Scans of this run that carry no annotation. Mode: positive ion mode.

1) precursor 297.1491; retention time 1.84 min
**big peaks (over 30%)** 239.237 257.247
**mid-size peaks (5 to 30%)** 129.093 142.015 211.070 237.219 240.240 258.249 262.103 275.260 278.120
**small peaks (up to 5%)** 97.102 107.089 117.093 122.105 123.111 203.040 221.078 221.232 244.075 269.109 280.116

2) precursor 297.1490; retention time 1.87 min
**big peaks (over 30%)** 239.235 257.246
**mid-size peaks (5 to 30%)** 123.054 149.123 151.049 167.107 192.073 211.067 221.090 240.238 258.247 275.256 280.109
**small peaks (up to 5%)** 95.084 109.101 121.079 211.995 221.224 222.230 256.129 273.142 295.167

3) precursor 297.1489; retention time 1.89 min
**big peaks (over 30%)** 239.237 257.247
**mid-size peaks (5 to 30%)** 151.146 152.030 221.220 240.237 258.251 275.256 276.262 279.131 295.157
**small peaks (up to 5%)** 114.007 123.116 151.076 153.033 184.060 188.906 226.952 270.173 280.118 289.168 295.194

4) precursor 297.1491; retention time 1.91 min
**big peaks (over 30%)** 239.236 257.247
**mid-size peaks (5 to 30%)** 151.046 240.237 258.250 275.256 279.131
**small peaks (up to 5%)** 103.076 109.102 113.869 123.051 126.133 169.069 180.050 194.060 203.099 219.028 229.150 233.085 261.269 267.718 295.160

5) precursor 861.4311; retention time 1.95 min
**big peaks (over 30%)** 587.260
**mid-size peaks (5 to 30%)** 124.008 178.041 203.037 224.039 225.102 243.062 244.078 268.099 275.168 286.113 305.979 329.111 445.278 450.175 588.259 593.230 631.256 717.410 744.571 784.828 786.517

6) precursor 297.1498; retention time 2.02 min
**big peaks (over 30%)** 257.247 279.130 280.117
**mid-size peaks (5 to 30%)** 109.102 123.052 131.103 151.046 169.058 169.084 195.040 211.069 239.236 258.251 259.261 262.101 275.258 281.120
**small peaks (up to 5%)** 152.029 153.030 194.039 201.183 221.043

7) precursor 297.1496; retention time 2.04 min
**big peaks (over 30%)** 169.058 257.247 279.131 280.113
**mid-size peaks (5 to 30%)** 139.111 151.047 152.032 187.167 194.044 195.037 211.069 233.050 239.234 252.120 258.250 262.105 275.257 281.115
**small peaks (up to 5%)** 123.115 137.131 151.147 263.114

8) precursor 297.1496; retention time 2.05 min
**big peaks (over 30%)** 169.058 257.247 279.130 280.117
**mid-size peaks (5 to 30%)** 103.075 111.080 123.054 130.049 147.074 151.047 152.030 169.080 194.043 195.037 211.068 239.236 252.118 258.254 262.105 275.257 277.126 281.115

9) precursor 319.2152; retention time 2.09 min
**big peaks (over 30%)** 171.099 317.217
**mid-size peaks (5 to 30%)** 111.082 123.044 126.104 135.006 162.962 172.103 181.046 189.136 191.074 195.038 209.044 214.055 231.059 233.051 257.158 259.063 274.036 274.129 278.050 301.115

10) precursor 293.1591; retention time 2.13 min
**big peaks (over 30%)** 139.038 179.047
**mid-size peaks (5 to 30%)** 97.101 116.016 123.045 139.015 154.052 156.042 161.041 162.021 164.019 180.051 181.044 233.070 235.904 245.060 248.038 251.076 251.104 267.035 273.086 291.197

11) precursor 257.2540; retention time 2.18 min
**big peaks (over 30%)** 103.077 111.080 113.092 131.107 145.122 147.078 149.130 151.081 154.007 163.132 167.136 181.161 183.909 193.135 197.134 205.177 215.198 223.134 236.057 238.105 241.213 252.950

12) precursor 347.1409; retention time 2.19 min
**big peaks (over 30%)** 185.080
**mid-size peaks (5 to 30%)** 95.013 110.039 111.042 124.112 125.059 126.060 139.038 150.958 153.054 154.060 155.090 170.055 191.046 204.973 211.072 246.148 281.248 286.006 302.947 310.254 314.029

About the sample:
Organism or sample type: Homo sapiens
Instrument: maXis
Material: skin swab
Study: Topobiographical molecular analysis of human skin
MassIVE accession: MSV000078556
